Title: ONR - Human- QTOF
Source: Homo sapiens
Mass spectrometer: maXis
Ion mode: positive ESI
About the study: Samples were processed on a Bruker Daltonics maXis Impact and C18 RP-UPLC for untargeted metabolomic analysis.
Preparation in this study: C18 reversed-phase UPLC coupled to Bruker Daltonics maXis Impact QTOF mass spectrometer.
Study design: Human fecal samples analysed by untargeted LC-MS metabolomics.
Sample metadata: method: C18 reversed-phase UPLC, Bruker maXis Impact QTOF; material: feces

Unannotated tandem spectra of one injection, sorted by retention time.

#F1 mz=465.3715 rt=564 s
147.116; 52 | 149.129; 52 | 195.006; 47 | 197.079; 55 | 327.227; 68 | 462.415; 63 | 463.326; 112 | 463.398; 67 | 465.371; 999

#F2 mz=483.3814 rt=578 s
121.062; 76 | 123.042; 57 | 163.075; 60 | 209.079; 65 | 223.095; 84 | 237.114; 62 | 275.201; 129 | 293.141; 101 | 295.155; 77 | 311.202; 69 | 313.263; 79 | 315.192; 59 | 329.177; 64 | 331.262; 374 | 332.264; 85 | 365.287; 54 | 379.266; 68 | 381.275; 60 | 425.303; 93 | 441.330; 68 | 449.343; 157 | 451.356; 235 | 452.357; 131 | 453.359; 64 | 462.415; 141 | 463.410; 60 | 465.368; 99 | 466.374; 84 | 480.340; 106 | 480.425; 63 | 481.208; 56 | 481.266; 123 | 481.365; 822 | 483.381; 999

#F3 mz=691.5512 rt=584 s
145.103; 22 | 147.116; 26 | 149.132; 24 | 184.073; 44 | 193.082; 23 | 193.128; 24 | 195.140; 37 | 199.146; 21 | 213.161; 33 | 236.237; 24 | 241.199; 20 | 245.151; 60 | 247.168; 30 | 259.169; 38 | 273.185; 27 | 283.244; 42 | 319.237; 42 | 337.253; 79 | 355.264; 999 | 356.269; 304 | 357.276; 33 | 373.273; 119 | 393.241; 37 | 675.505; 28 | 688.432; 30 | 688.489; 31 | 688.562; 23 | 689.494; 87

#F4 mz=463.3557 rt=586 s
109.099; 52 | 139.076; 45 | 163.109; 44 | 165.089; 68 | 177.163; 42 | 184.889; 48 | 275.118; 42 | 461.336; 64 | 461.409; 94 | 463.355; 999

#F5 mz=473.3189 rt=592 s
123.042; 38 | 137.061; 37 | 161.131; 28 | 209.080; 33 | 219.097; 27 | 249.068; 249 | 250.069; 45 | 305.134; 529 | 306.132; 48 | 307.139; 46 | 361.193; 999 | 362.196; 301 | 363.209; 25 | 417.253; 148 | 418.262; 29 | 471.343; 97

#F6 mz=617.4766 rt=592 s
125.989; 22 | 248.984; 35 | 274.929; 25 | 287.946; 31 | 289.943; 37 | 290.929; 28 | 291.941; 31 | 329.959; 51 | 331.955; 93 | 335.186; 29 | 335.221; 136 | 336.223; 50 | 337.238; 34 | 349.969; 32 | 351.960; 48 | 353.955; 40 | 371.970; 27 | 373.968; 34 | 391.971; 24 | 393.971; 151 | 395.964; 48 | 413.986; 67 | 414.970; 22 | 415.976; 95 | 416.958; 31 | 455.988; 152 | 457.988; 57 | 475.997; 175 | 477.990; 263 | 495.992; 22 | 540.008; 652 | 541.021; 25 | 558.016; 226 | 614.465; 40 | 615.467; 132 | 617.476; 999

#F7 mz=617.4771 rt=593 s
211.093; 24 | 274.936; 24 | 287.950; 29 | 289.944; 69 | 292.923; 41 | 311.944; 45 | 317.207; 32 | 329.961; 29 | 331.954; 103 | 333.949; 46 | 335.220; 141 | 336.223; 35 | 337.238; 44 | 339.252; 52 | 351.955; 35 | 354.942; 29 | 373.962; 41 | 391.977; 32 | 393.971; 158 | 411.993; 26 | 413.980; 112 | 415.975; 120 | 455.987; 198 | 457.986; 52 | 475.995; 128 | 477.993; 297 | 494.003; 26 | 540.006; 676 | 541.013; 34 | 558.018; 231 | 599.441; 33 | 614.456; 34 | 615.420; 64 | 615.466; 128 | 615.545; 24 | 617.475; 999

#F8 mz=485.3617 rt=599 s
181.081; 19 | 377.188; 41 | 483.342; 48 | 483.376; 41 | 483.419; 20 | 485.361; 999

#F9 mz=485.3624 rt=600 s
85.029; 38 | 95.086; 29 | 121.103; 29 | 151.075; 57 | 205.085; 35 | 239.090; 37 | 251.127; 38 | 293.141; 29 | 401.306; 35 | 450.430; 30 | 483.259; 55 | 483.329; 56 | 483.378; 100 | 485.362; 999

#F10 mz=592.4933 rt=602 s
107.086; 51 | 121.062; 27 | 135.119; 40 | 137.059; 46 | 139.076; 21 | 149.132; 22 | 165.091; 86 | 171.112; 41 | 175.147; 32 | 179.107; 24 | 197.083; 21 | 217.086; 23 | 223.100; 32 | 256.127; 23 | 271.206; 96 | 272.209; 33 | 277.214; 29 | 279.231; 33 | 280.205; 34 | 282.280; 34 | 310.312; 27 | 323.159; 24 | 335.185; 24 | 335.218; 24 | 405.298; 22 | 427.313; 43 | 530.469; 28 | 589.412; 125 | 589.549; 23 | 590.416; 88 | 590.453; 83 | 590.509; 84 | 592.492; 999

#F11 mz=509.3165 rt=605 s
137.058; 63 | 137.132; 42 | 184.891; 60 | 193.087; 46 | 197.079; 48 | 209.117; 43 | 217.192; 49 | 223.096; 44 | 279.156; 43 | 323.147; 45 | 467.391; 50 | 507.275; 42 | 507.330; 146 | 507.387; 86 | 507.428; 45 | 509.316; 999

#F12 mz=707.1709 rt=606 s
135.118; 13 | 179.068; 12 | 184.074; 68 | 195.102; 14 | 223.063; 30 | 224.066; 16 | 239.085; 12 | 252.267; 28 | 255.214; 21 | 270.279; 27 | 272.260; 28 | 299.074; 14 | 301.059; 23 | 308.297; 22 | 339.271; 26 | 355.072; 37 | 356.073; 24 | 357.070; 36 | 357.276; 13 | 358.071; 13 | 361.031; 25 | 363.254; 13 | 414.293; 20 | 431.086; 24 | 506.490; 15 | 524.506; 103 | 525.510; 36 | 526.516; 18 | 542.511; 19 | 692.561; 24 | 703.504; 15 | 704.481; 36 | 704.521; 38 | 705.359; 16 | 705.520; 81 | 707.171; 999

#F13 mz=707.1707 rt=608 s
123.044; 19 | 163.069; 20 | 167.065; 21 | 181.083; 22 | 184.074; 78 | 185.080; 24 | 197.073; 23 | 223.093; 20 | 225.054; 20 | 252.268; 38 | 270.281; 31 | 299.068; 26 | 308.300; 36 | 313.281; 19 | 336.229; 20 | 355.072; 49 | 357.070; 49 | 357.284; 37 | 359.031; 20 | 361.025; 22 | 413.265; 19 | 414.301; 35 | 428.273; 27 | 487.336; 21 | 506.502; 23 | 524.507; 155 | 525.502; 62 | 535.461; 19 | 543.519; 25 | 692.575; 40 | 703.517; 42 | 704.532; 74 | 705.297; 21 | 705.369; 22 | 705.507; 104 | 707.169; 999

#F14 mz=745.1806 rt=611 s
123.041; 46 | 123.116; 25 | 145.106; 29 | 175.150; 36 | 181.081; 28 | 255.123; 24 | 279.128; 30 | 300.294; 28 | 313.272; 72 | 314.283; 66 | 323.154; 26 | 337.261; 42 | 341.289; 26 | 357.275; 62 | 403.228; 27 | 446.329; 28 | 564.543; 45 | 685.509; 26 | 741.529; 54 | 742.564; 34 | 743.445; 58 | 743.522; 89 | 745.179; 999

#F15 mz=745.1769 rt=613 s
109.100; 22 | 142.940; 39 | 193.082; 26 | 211.095; 26 | 215.147; 27 | 221.152; 24 | 313.276; 56 | 314.277; 58 | 319.151; 21 | 357.281; 48 | 379.208; 27 | 387.190; 23 | 568.540; 26 | 625.411; 21 | 741.561; 50 | 742.537; 45 | 743.511; 98 | 745.177; 999

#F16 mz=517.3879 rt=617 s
101.066; 47 | 209.082; 45 | 233.114; 999 | 234.117; 124 | 235.131; 112 | 240.091; 38 | 242.246; 47 | 251.121; 38 | 252.275; 35 | 261.147; 39 | 496.475; 59 | 497.487; 37 | 514.433; 55 | 515.382; 111 | 515.448; 192

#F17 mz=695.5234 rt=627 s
109.100; 7 | 135.117; 10 | 142.939; 6 | 149.132; 6 | 170.083; 8 | 201.163; 8 | 209.136; 6 | 215.179; 10 | 229.193; 6 | 264.271; 31 | 265.260; 7 | 289.156; 9 | 307.153; 7 | 318.206; 6 | 321.241; 267 | 322.243; 60 | 323.257; 50 | 324.260; 6 | 326.305; 7 | 339.270; 11 | 340.267; 6 | 341.283; 12 | 357.279; 41 | 358.282; 13 | 397.276; 18 | 413.281; 6 | 414.300; 15 | 416.311; 14 | 520.514; 12 | 552.536; 59 | 553.543; 22 | 692.506; 17 | 693.364; 6 | 693.467; 14 | 693.524; 18 | 695.523; 999

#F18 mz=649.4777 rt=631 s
95.086; 35 | 115.965; 88 | 117.961; 57 | 128.030; 40 | 133.100; 37 | 135.115; 43 | 142.939; 47 | 156.990; 95 | 162.910; 65 | 164.922; 157 | 179.142; 35 | 195.103; 33 | 195.919; 71 | 197.914; 48 | 209.078; 38 | 213.932; 92 | 215.925; 36 | 231.944; 38 | 232.905; 33 | 233.940; 45 | 236.951; 106 | 256.954; 43 | 264.849; 60 | 271.206; 99 | 355.262; 65 | 369.352; 53 | 421.269; 74 | 509.456; 91 | 510.459; 52 | 562.451; 119 | 563.442; 44 | 631.478; 39 | 646.477; 87 | 647.404; 42 | 647.486; 166 | 649.475; 999

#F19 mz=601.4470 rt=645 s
315.155; 35 | 317.173; 999 | 318.176; 129 | 319.189; 53 | 321.239; 46 | 323.255; 30 | 411.363; 189 | 412.367; 62 | 599.428; 75 | 599.470; 52 | 601.449; 264

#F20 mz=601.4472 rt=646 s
83.086; 28 | 109.102; 42 | 123.044; 22 | 123.116; 26 | 147.117; 23 | 151.109; 25 | 223.096; 31 | 223.135; 22 | 283.244; 25 | 301.142; 24 | 301.216; 27 | 315.156; 118 | 317.173; 999 | 318.176; 220 | 319.186; 122 | 319.226; 21 | 321.244; 117 | 322.245; 20 | 323.259; 64 | 411.365; 103 | 412.371; 22 | 558.028; 31 | 562.557; 22 | 598.479; 30 | 599.387; 36 | 599.429; 77 | 599.463; 90 | 599.501; 61 | 601.446; 390

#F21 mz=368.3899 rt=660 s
102.091; 47 | 123.042; 25 | 144.141; 23 | 172.099; 15 | 173.111; 30 | 183.062; 20 | 187.124; 38 | 209.078; 22 | 221.115; 14 | 237.112; 46 | 366.243; 13 | 368.389; 999

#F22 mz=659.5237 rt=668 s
95.087; 21 | 133.101; 18 | 135.118; 16 | 149.133; 21 | 161.130; 36 | 163.152; 21 | 175.148; 36 | 179.104; 14 | 189.166; 15 | 191.146; 17 | 197.079; 24 | 201.167; 16 | 203.178; 13 | 209.078; 15 | 215.178; 24 | 247.242; 13 | 265.254; 16 | 283.259; 17 | 317.171; 13 | 321.244; 39 | 339.280; 17 | 345.240; 15 | 356.293; 25 | 357.279; 163 | 358.308; 48 | 359.288; 21 | 359.323; 17 | 360.316; 16 | 377.271; 15 | 378.272; 14 | 495.270; 43 | 551.333; 38 | 590.470; 16 | 656.496; 26 | 657.508; 242 | 659.522; 999

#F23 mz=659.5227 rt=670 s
81.070; 39 | 85.103; 27 | 123.042; 33 | 161.131; 36 | 181.123; 33 | 201.165; 26 | 211.090; 24 | 255.123; 21 | 265.110; 21 | 267.124; 20 | 275.202; 23 | 309.274; 30 | 317.173; 38 | 319.221; 49 | 321.242; 99 | 322.253; 21 | 339.295; 21 | 345.213; 30 | 356.267; 36 | 357.281; 155 | 358.281; 72 | 360.327; 36 | 373.245; 23 | 377.265; 31 | 419.283; 26 | 439.202; 25 | 489.236; 21 | 495.264; 37 | 591.491; 22 | 592.504; 23 | 656.511; 52 | 657.325; 32 | 657.364; 58 | 657.508; 773 | 657.600; 31 | 659.522; 999

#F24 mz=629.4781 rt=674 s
315.158; 45 | 317.174; 999 | 318.176; 190 | 319.186; 40 | 335.185; 27 | 347.222; 54 | 347.255; 79 | 626.483; 59 | 627.496; 548 | 629.479; 421

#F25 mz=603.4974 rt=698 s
114.056; 73 | 123.043; 36 | 124.088; 36 | 147.116; 37 | 165.094; 59 | 172.096; 140 | 179.066; 31 | 193.081; 32 | 319.187; 40 | 322.304; 35 | 347.259; 154 | 600.495; 54 | 601.464; 157 | 601.523; 94 | 603.501; 999

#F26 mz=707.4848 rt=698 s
133.103; 47 | 209.082; 32 | 639.438; 38 | 639.499; 999 | 640.500; 488 | 641.507; 92 | 704.552; 54 | 704.996; 44 | 705.357; 32 | 705.509; 76 | 705.543; 74 | 707.483; 75

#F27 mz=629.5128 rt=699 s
123.041; 34 | 159.118; 15 | 181.085; 14 | 197.084; 17 | 319.189; 14 | 321.249; 21 | 337.157; 17 | 345.238; 14 | 347.220; 191 | 347.259; 164 | 348.225; 42 | 348.256; 30 | 355.070; 19 | 411.363; 16 | 626.573; 12 | 627.307; 15 | 627.344; 19 | 627.497; 60 | 629.512; 999

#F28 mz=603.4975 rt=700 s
107.090; 50 | 114.054; 51 | 121.105; 33 | 123.042; 80 | 135.116; 57 | 149.138; 42 | 165.092; 70 | 172.097; 170 | 177.053; 40 | 209.077; 75 | 251.132; 42 | 264.270; 67 | 319.186; 45 | 320.192; 35 | 323.210; 33 | 347.257; 141 | 348.258; 58 | 351.247; 35 | 600.540; 82 | 601.323; 50 | 601.401; 89 | 601.447; 80 | 601.492; 102 | 601.545; 155 | 603.497; 999

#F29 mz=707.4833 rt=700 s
181.082; 35 | 195.095; 44 | 197.081; 35 | 237.111; 49 | 311.148; 33 | 479.353; 37 | 480.351; 41 | 639.495; 999 | 640.500; 368 | 641.501; 87 | 704.500; 39 | 704.552; 105 | 705.365; 39 | 705.546; 142

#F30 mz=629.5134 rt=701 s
123.042; 18 | 175.144; 13 | 197.079; 20 | 203.084; 15 | 211.095; 12 | 223.091; 14 | 319.189; 19 | 323.260; 12 | 345.242; 11 | 347.223; 105 | 347.255; 176 | 348.222; 21 | 348.262; 49 | 351.236; 23 | 367.176; 11 | 411.357; 13 | 626.311; 12 | 626.469; 15 | 626.540; 21 | 627.296; 12 | 627.327; 16 | 627.491; 50 | 629.513; 999

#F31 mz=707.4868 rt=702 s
123.042; 66 | 237.114; 64 | 253.103; 44 | 477.327; 53 | 479.349; 87 | 639.499; 999 | 640.498; 440 | 641.515; 86 | 704.556; 41 | 704.609; 42 | 705.461; 56 | 705.526; 146 | 707.493; 103

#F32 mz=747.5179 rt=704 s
327.232; 42 | 328.235; 21 | 419.256; 84 | 679.529; 25 | 701.510; 999 | 702.513; 612 | 703.522; 150 | 744.582; 26 | 745.462; 22 | 745.499; 28 | 745.558; 61 | 745.845; 33

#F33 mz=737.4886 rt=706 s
80.948; 279 | 82.944; 63 | 223.096; 43 | 235.135; 35 | 359.298; 61 | 419.256; 122 | 421.221; 34 | 653.533; 33 | 667.549; 32 | 668.548; 30 | 679.526; 243 | 680.538; 105 | 681.532; 39 | 698.521; 29 | 701.512; 999 | 702.512; 455 | 703.516; 118 | 734.492; 45 | 735.496; 99 | 735.565; 85 | 737.491; 159

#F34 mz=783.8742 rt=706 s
329.167; 19 | 411.257; 17 | 467.311; 19 | 525.846; 22 | 701.508; 58 | 702.527; 18 | 780.569; 62 | 780.631; 18 | 781.218; 14 | 781.454; 27 | 781.566; 21 | 782.191; 18 | 783.872; 999

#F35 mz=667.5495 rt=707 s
115.036; 18 | 123.043; 26 | 163.073; 20 | 251.123; 21 | 277.143; 17 | 283.266; 33 | 293.134; 19 | 311.293; 68 | 312.303; 17 | 353.270; 50 | 665.354; 27 | 665.421; 22 | 665.536; 701 | 667.547; 999

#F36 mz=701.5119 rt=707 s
123.042; 18 | 133.100; 16 | 181.083; 23 | 197.080; 18 | 209.076; 19 | 255.120; 18 | 327.231; 19 | 329.155; 14 | 391.243; 22 | 401.246; 30 | 419.254; 296 | 420.260; 100 | 427.197; 15 | 655.541; 14 | 697.559; 20 | 698.558; 29 | 698.614; 24 | 698.988; 16 | 699.346; 16 | 699.408; 15 | 699.459; 16 | 699.498; 24 | 699.549; 44 | 699.610; 25 | 701.511; 999

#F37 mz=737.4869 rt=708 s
80.948; 117 | 82.945; 68 | 177.089; 22 | 419.250; 45 | 420.257; 27 | 439.161; 22 | 667.557; 35 | 679.527; 192 | 680.534; 144 | 681.510; 26 | 701.372; 24 | 701.511; 999 | 702.516; 389 | 703.522; 112 | 734.551; 49 | 735.443; 24 | 735.513; 50 | 735.575; 71 | 737.493; 160

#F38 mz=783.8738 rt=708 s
123.041; 15 | 496.821; 14 | 585.519; 15 | 586.536; 16 | 701.513; 56 | 702.517; 29 | 748.601; 18 | 780.577; 32 | 781.182; 24 | 781.454; 16 | 781.590; 34 | 782.194; 29 | 783.872; 999

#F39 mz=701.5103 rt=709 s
123.041; 21 | 165.092; 17 | 181.080; 21 | 182.086; 19 | 195.063; 17 | 195.103; 16 | 197.084; 14 | 235.129; 19 | 237.112; 15 | 279.125; 15 | 311.153; 17 | 321.250; 15 | 327.224; 36 | 328.234; 29 | 359.039; 14 | 361.198; 16 | 401.243; 22 | 414.304; 34 | 415.244; 16 | 417.236; 14 | 419.255; 344 | 420.262; 76 | 421.260; 21 | 641.565; 15 | 698.448; 17 | 698.558; 74 | 699.524; 56 | 701.511; 999

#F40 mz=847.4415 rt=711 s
190.905; 36 | 679.529; 999 | 680.532; 414 | 681.539; 134 | 682.546; 43 | 844.563; 23 | 845.585; 25
